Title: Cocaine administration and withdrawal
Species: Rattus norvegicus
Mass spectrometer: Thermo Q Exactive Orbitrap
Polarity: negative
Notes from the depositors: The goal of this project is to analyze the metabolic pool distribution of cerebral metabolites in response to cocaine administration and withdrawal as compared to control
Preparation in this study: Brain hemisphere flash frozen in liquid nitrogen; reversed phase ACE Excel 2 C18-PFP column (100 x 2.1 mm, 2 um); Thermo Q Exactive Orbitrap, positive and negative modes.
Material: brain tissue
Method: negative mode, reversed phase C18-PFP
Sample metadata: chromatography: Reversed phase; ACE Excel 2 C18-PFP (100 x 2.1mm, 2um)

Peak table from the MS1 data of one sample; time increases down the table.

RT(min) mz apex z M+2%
6.25 961.0 8.1e3 - -
6.25 998.2 7.6e3 - -
6.25 998.8 7.4e3 1 -
6.25 348.6 7.3e3 - -
6.25 997.0 7.2e3 - -
6.25 703.2 6.9e3 - -
6.25 950.7 6.3e3 - -
6.25 755.7 6.0e3 1 -
6.25 754.5 5.4e3 - -
6.26 228.9 2.0e4 - -
6.26 206.7 7.2e3 - -
6.27 356.7 3.4e4 1 -
6.27 440.6 3.1e4 - -
6.27 484.6 2.7e4 1 -
6.27 272.8 2.0e4 - -
6.27 185.0 1.6e4 - -
6.27 378.7 1.3e4 1 -
6.27 506.9 1.3e4 - -
6.27 347.9 1.1e4 - -
6.27 189.0 9.6e3 - -
6.27 590.6 9.4e3 - -
6.27 718.9 7.6e3 - -
6.27 389.9 7.1e3 - -
6.27 264.8 6.1e3 - -
6.28 334.7 2.8e4 - -
6.28 144.9 2.1e4 - -
6.28 612.9 1.0e4 - -
6.28 416.9 9.1e3 - -
6.28 295.0 5.8e3 - -
6.28 370.8 1.3e4 1 -
6.28 167.0 1.1e4 - -
6.28 286.8 7.2e3 - -
6.29 250.8 2.3e4 - -
6.29 101.0 1.7e4 - -
6.29 436.9 8.3e3 1 -
6.34 350.8 7.3e3 - -
6.35 244.9 5.7e3 - -
6.80 281.3 8.3e3 1 -
6.91 279.2 6.6e3 1 -
7.05 281.3 6.2e3 - -
